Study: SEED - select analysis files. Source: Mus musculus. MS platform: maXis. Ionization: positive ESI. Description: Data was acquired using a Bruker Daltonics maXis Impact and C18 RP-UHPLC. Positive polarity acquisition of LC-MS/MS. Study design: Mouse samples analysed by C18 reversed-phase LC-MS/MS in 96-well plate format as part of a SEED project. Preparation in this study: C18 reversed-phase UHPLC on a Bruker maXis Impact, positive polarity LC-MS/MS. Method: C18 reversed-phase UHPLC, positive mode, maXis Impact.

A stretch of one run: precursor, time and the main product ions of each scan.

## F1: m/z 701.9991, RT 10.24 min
698.9631 100
157.1265 75
698.4608 65
226.9562 64
699.4614 48
699.9667 24
158.9692 22
681.9859 22
429.2895 17
117.0912 17
206.1439 15
81.0338 13
99.0845 13
429.3428 12

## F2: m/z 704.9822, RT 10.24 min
704.9812 100
226.9554 19
157.1263 18
99.0823 8
681.4728 6
158.9685 5
681.9681 4
215.1676 4
117.0934 4
87.0474 3
371.2487 3
295.1912 3

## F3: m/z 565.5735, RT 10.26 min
282.2836 100
310.3159 90
327.3420 30
299.3113 27
311.3194 26
283.2900 25
309.3304 20
158.9671 20
226.9554 16
281.3009 14
429.3391 10
562.3401 8
563.3826 8
565.5805 7

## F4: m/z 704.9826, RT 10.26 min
704.9839 100
157.1245 18
226.9563 15
215.1694 6
158.9664 6
87.0465 5
681.4724 5
216.9319 5
681.9737 4
206.1407 4
90.9777 4
81.0321 4
175.1368 3
362.9297 3

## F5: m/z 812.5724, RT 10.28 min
87.0461 100
203.1320 28
261.1754 19
117.0940 16
145.0896 15
200.1253 10
229.1484 10
812.5768 10
319.2165 9
417.2546 9
175.1352 8
81.0325 8
792.0519 6
233.1798 6

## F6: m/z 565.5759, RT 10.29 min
282.2844 100
310.3164 98
299.3111 35
327.3420 28
226.9564 23
311.3183 21
283.2849 19
309.3332 15
565.5746 14
90.9781 14
158.9676 14
281.2978 13
563.3852 8
429.3356 8

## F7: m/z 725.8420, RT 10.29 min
725.8422 100
467.3159 17
87.0461 15
389.2557 13
621.4278 12
438.2909 12
505.3438 12
496.3434 11
216.9255 11
447.3043 10
351.2304 10
525.3632 8
563.3796 8
409.2714 8

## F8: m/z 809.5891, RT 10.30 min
87.0461 100
203.1331 41
200.1270 18
261.1732 16
117.0934 15
417.2558 9
145.0896 8
341.1973 8
175.1352 7
233.1776 7
591.3885 7
649.4228 7
229.1503 7
258.1650 7

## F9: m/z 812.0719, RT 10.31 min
87.0459 100
203.1315 35
200.1260 15
261.1744 13
145.0893 12
175.1357 12
229.1476 11
117.0945 11
417.2513 8
81.0338 8
791.5410 8
649.4188 6
475.2926 6
812.0798 6

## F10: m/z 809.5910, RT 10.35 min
87.0456 100
203.1311 31
145.0896 16
261.1751 14
117.0933 12
175.1364 10
475.2927 9
229.1460 9
341.1965 9
258.1668 9
200.1248 8
417.2531 8
807.5508 8
319.2192 7

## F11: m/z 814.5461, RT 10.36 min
814.5485 100
87.0458 33
203.1316 9
261.1748 5
200.1251 4
812.0765 3
475.2978 3
157.1266 3
812.5690 3
417.2508 2
341.1978 2
533.3370 2
145.0890 2
591.3718 2

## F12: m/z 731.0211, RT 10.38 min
727.9826 100
727.4822 76
157.1270 59
728.4847 36
226.9521 19
87.0477 15
710.4907 15
117.0931 14
99.0815 14
175.1378 12
320.8677 12
728.9934 12
353.2445 12
215.1674 11

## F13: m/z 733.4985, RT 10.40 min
733.4994 100
157.1265 18
226.9563 9
87.0447 6
158.9657 4
371.2462 4
177.1222 3
99.0798 3
731.5162 3
710.9995 3
353.2379 2
711.5084 2
133.0863 2
215.1671 2

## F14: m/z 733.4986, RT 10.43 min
733.4996 100
157.1274 13
226.9555 12
99.0827 7
215.1674 4
87.0478 4
353.2377 3
158.9701 3
371.2476 3
206.1410 2
710.5046 2
731.5287 2
429.2876 2
730.5361 2

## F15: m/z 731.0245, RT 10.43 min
727.9874 100
727.4817 85
157.1244 39
728.4874 28
226.9579 24
87.0464 18
729.0059 14
215.1682 13
117.0934 12
99.0844 12
158.1267 10
175.1357 10
729.4830 9
115.0779 9

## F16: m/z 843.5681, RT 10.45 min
843.5676 100
87.0461 27
203.1319 9
841.5829 6
200.1247 6
261.1743 5
841.0916 4
117.0947 4
841.9180 3
820.5680 2
229.1471 2
399.2362 2
821.0795 2
319.2193 2

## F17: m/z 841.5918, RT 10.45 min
87.0459 100
203.1302 31
261.1753 20
841.5907 17
145.0892 15
200.1241 15
117.0930 13
175.1380 12
319.2212 11
81.0327 10
226.9561 9
258.1691 7
99.0823 7
417.2535 7

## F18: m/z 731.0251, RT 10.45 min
727.9839 100
727.4810 97
157.1264 62
728.4854 61
226.9563 41
728.9858 19
99.0825 16
215.1698 14
206.1442 12
87.0443 12
320.8702 11
158.9687 10
706.1451 10
294.9394 10

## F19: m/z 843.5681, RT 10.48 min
843.5693 100
87.0458 23
203.1322 8
841.5898 5
200.1243 5
841.0933 4
261.1747 3
145.0875 3
258.1679 3
229.1464 2
475.2975 2
157.1245 2
823.5443 2
319.2176 2

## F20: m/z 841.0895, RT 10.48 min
87.0462 100
203.1326 36
200.1280 25
261.1741 17
145.0884 17
841.0865 17
319.2172 14
226.9545 14
117.0927 12
533.3398 10
204.1349 8
233.1792 7
229.1438 7
175.1343 7

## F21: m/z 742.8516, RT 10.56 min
87.0456 100
203.1298 31
175.1375 31
447.2992 25
729.1616 21
258.1750 20
438.2990 19
226.9527 18
229.1460 18
380.2519 17
145.0904 17
216.9270 16
157.1276 16
467.3164 15

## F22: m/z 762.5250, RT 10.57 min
762.5219 100
157.1264 18
226.9579 14
215.1704 6
744.8328 5
99.0818 5
158.9690 4
115.0773 4
727.4725 4
744.1736 4
352.8143 3
177.1248 3
87.0469 3
429.2925 3

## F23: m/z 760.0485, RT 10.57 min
757.0025 100
157.1259 76
756.5097 52
757.5167 32
216.9262 29
226.9544 27
757.9949 18
99.0847 14
158.9717 13
218.9242 12
175.1367 12
215.1702 9
117.0919 9
352.9101 8

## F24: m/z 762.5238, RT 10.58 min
762.5217 100
157.1249 14
226.9561 12
744.1749 5
216.9282 4
739.5175 4
115.0764 4
371.2490 4
429.2924 4
99.0821 4
158.9664 3
744.8649 3
420.7952 2
87.0459 2

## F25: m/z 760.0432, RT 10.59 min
757.0085 100
157.1262 70
756.5034 56
757.5097 39
226.9539 30
206.1435 19
216.9284 15
758.0159 13
218.9245 12
99.0807 12
117.0930 11
740.0222 10
215.1671 9
294.9404 8

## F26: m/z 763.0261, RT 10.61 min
763.0237 100
226.9563 16
157.1252 14
216.9278 9
99.0838 8
739.5198 6
744.1826 6
744.5043 6
420.8931 4
177.1202 4
727.4825 4
429.2916 3
760.5346 3
744.8531 3

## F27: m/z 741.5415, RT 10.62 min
87.0460 100
203.1305 53
117.0943 38
738.5135 30
496.3392 29
729.1693 25
525.3529 25
200.1264 24
233.1780 23
737.5104 22
186.1281 20
505.3426 19
525.8703 18
261.1747 18

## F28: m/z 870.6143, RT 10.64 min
87.0459 100
203.1318 27
200.1262 21
870.6131 15
117.0933 13
226.9573 13
261.1768 11
175.1364 11
145.0909 9
233.1808 9
417.2552 9
81.0337 8
850.0872 8
229.1453 7

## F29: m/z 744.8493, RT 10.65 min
744.8474 100
87.0464 31
496.3412 13
117.0935 11
203.1331 10
409.2772 9
200.1269 9
175.1361 8
438.2953 7
447.3050 7
186.1257 6
475.2925 6
679.4716 6
226.9581 6

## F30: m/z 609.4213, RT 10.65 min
609.4214 100
310.3141 6
282.2867 6
226.9613 5
563.3846 5
389.2511 5
565.5743 4

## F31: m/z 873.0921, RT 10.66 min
873.0928 100
87.0452 24
870.6159 6
203.1309 6
200.1260 5
870.1180 4
226.9556 3
871.1125 3
145.0909 2
261.1723 2
229.1487 2
765.5068 2
319.2131 2
117.0944 2

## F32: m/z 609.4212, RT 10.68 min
609.4236 100
87.0441 5
505.3434 5
310.3160 5
371.2444 4
467.3170 4
409.2735 4
438.2949 4
226.9532 4
282.2884 4
200.9592 4
313.1983 3
80.9499 3
158.9656 3

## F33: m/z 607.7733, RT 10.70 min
447.2958 100
87.0452 99
604.4203 79
389.2561 69
310.3166 61
505.3416 55
467.3251 53
117.0928 52
313.2059 49
605.4030 42
158.9656 35
331.2119 34
438.2921 34
380.7555 34

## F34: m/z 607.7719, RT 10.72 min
447.3020 100
505.3410 99
605.4200 91
117.0937 81
389.2560 76
604.4187 75
87.0437 58
216.9272 55
331.2180 50
563.3844 47
200.9544 45
175.1348 42
390.2625 35
467.3226 35

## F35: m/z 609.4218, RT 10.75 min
609.4208 100
447.2926 7
389.2576 6
87.0465 5
505.3459 5
371.2447 4
467.3152 4
200.9543 4
310.3157 4
409.2742 4
563.3856 4
233.1825 4
117.0954 3
99.0826 3

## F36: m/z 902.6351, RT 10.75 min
902.6364 100
226.9550 10
563.3813 9
117.0929 8
447.2914 8
505.3400 7
679.4681 7
87.0468 7
175.1348 7
737.5073 6
621.4327 6
389.2520 6
157.1113 5
186.1253 5

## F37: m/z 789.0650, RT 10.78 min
786.0250 100
785.5270 99
157.1252 82
786.5270 56
226.9545 39
787.0435 30
99.0828 27
216.9271 25
87.0465 18
158.9691 15
215.1651 15
175.1386 15
206.1445 14
745.1918 13

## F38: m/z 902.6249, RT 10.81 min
902.6194 100
87.0458 25
203.1313 8
226.9544 8
200.1273 7
899.6342 7
900.1270 6
175.1377 6
899.1306 5
261.1729 5
229.1458 4
621.4266 4
233.1816 4
117.0949 4

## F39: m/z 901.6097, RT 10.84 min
901.6105 100
87.0454 21
203.1319 9
200.1251 9
899.6352 8
261.1737 6
899.1280 5
226.9564 4
229.1468 4
287.1879 3
117.0932 2
145.0892 2
81.0334 2
417.2536 2

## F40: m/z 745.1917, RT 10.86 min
745.1884 100
467.3163 12
447.2978 11
525.3598 10
438.2908 10
505.3461 9
438.7967 9
409.2716 8
554.3797 8
496.3394 7
563.3843 7
380.2503 7
467.8157 7
737.5161 7

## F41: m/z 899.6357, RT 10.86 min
87.0458 100
203.1303 47
200.1249 23
899.6397 22
261.1734 20
117.0916 18
226.9556 18
99.0825 12
145.0881 11
417.2542 11
175.1352 11
229.1478 10
420.8864 9
707.4604 8

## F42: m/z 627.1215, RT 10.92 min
226.9562 100
158.9665 84
216.9262 81
447.2978 75
389.2561 55
409.2716 50
467.3152 48
621.4252 46
117.0920 45
438.2936 39
624.0455 35
505.3405 34
496.8320 33
625.4138 29

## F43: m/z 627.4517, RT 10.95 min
563.3855 100
447.2970 96
505.3404 94
621.4255 93
226.9547 92
389.2572 89
158.9667 79
216.9259 77
438.2965 72
117.0943 59
380.2551 58
409.2723 54
448.3047 52
157.1249 48

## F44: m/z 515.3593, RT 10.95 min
515.3627 100
158.9668 15
90.9788 8
226.9607 8
469.3293 6
512.3483 5
175.0396 5
470.3222 5

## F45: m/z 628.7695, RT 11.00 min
628.7665 100
447.2972 6
505.3407 6
621.4262 6
563.3848 5
226.9534 5
467.3163 5
389.2609 4
117.0927 4
313.2044 4
409.2718 3
438.2903 3
175.1385 3
496.3305 3

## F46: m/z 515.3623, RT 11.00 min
515.3625 100
158.9666 16
226.9538 10
90.9785 9
243.9488 7
184.8901 5
513.3608 5

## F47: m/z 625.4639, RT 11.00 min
622.0349 100
623.0387 28
540.0135 10
447.2961 10
505.3421 7
216.9249 7
389.2562 6
158.9657 6
438.2919 6
477.9944 6
226.9553 6
621.4243 6
563.3776 6
467.3161 5

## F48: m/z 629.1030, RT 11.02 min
629.1026 100
505.3385 8
621.4276 5
389.2584 5
226.9544 5
467.3141 4
563.3837 4
409.2718 4
447.2983 4
117.0942 3
496.3366 3
158.9651 3
313.2056 3
175.1353 2

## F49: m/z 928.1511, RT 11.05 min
309.2836 100
87.0455 95
203.1307 40
926.6508 34
117.0914 33
200.1245 31
175.1370 28
283.2656 27
928.1577 26
145.0901 24
226.9559 21
261.1755 21
926.3208 19
229.1465 19

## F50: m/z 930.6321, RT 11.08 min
930.6298 100
309.2834 38
87.0460 17
928.6546 10
283.2684 9
203.1307 8
226.9576 7
926.6568 7
200.1263 7
928.1464 6
310.2875 5
229.1473 5
926.9821 4
145.0893 4

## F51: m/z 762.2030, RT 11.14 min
226.9530 100
87.0455 90
216.9273 61
203.1295 58
117.0937 47
352.8993 42
158.9659 34
157.1254 27
175.1357 21
744.8521 20
294.9353 19
745.2061 19
218.9248 18
233.1732 17

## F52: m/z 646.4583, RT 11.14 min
226.9564 100
505.3364 81
496.3422 80
447.3018 77
467.3124 77
117.0929 74
409.2720 61
563.3787 53
216.9278 52
90.9785 51
158.9669 48
81.0354 46
87.0447 46
612.4169 42

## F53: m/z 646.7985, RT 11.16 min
226.9548 100
621.4320 100
447.3007 87
563.3846 80
158.9647 79
313.2010 74
117.0932 73
389.2515 65
505.3437 63
216.9251 60
380.2554 60
87.0450 56
467.3132 53
467.8185 53

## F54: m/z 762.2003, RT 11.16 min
226.9538 100
87.0462 97
216.9274 75
203.1315 49
117.0935 48
218.9217 43
158.9669 31
145.0865 30
420.8897 28
352.8954 28
362.9341 27
200.1257 26
81.0316 26
748.1750 25

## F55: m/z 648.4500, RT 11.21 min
648.4491 100
447.2970 6
646.4355 6
409.2710 6
505.3431 6
389.2538 5
563.3800 5
380.2528 5
438.2916 4
621.4244 4
117.0935 4
525.3584 4
646.9359 4
496.8382 3

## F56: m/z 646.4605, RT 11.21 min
447.2965 100
389.2548 85
505.3372 73
467.3113 69
621.4122 69
313.2017 65
175.1330 59
563.3790 57
496.3303 56
409.2755 55
117.0925 54
380.2480 54
467.8105 46
331.2122 42

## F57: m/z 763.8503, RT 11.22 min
763.8535 100
226.9536 33
87.0454 26
203.1291 21
216.9267 11
745.1849 10
117.0940 10
200.1230 10
81.0307 9
157.1237 8
158.9681 7
90.9774 7
748.1772 6
748.8579 6

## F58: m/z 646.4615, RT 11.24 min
467.3162 100
621.4240 98
447.3002 97
389.2533 97
505.3350 90
563.3821 82
438.2942 63
117.0934 58
380.2509 54
409.2743 53
496.3364 48
380.7530 47
175.1351 43
351.2288 39

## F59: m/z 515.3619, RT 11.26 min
515.3599 100
226.9557 13
469.3173 13
90.9785 8
158.9677 7
184.8954 7
513.4187 6
163.0070 5
176.0703 5
107.9693 5

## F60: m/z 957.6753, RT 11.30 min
309.2825 100
87.0453 15
310.2846 13
203.1312 10
226.9545 7
957.6824 7
200.1257 6
935.3285 6
233.1787 6
283.2678 5
955.9978 5
261.1785 5
934.9950 4
935.6501 4
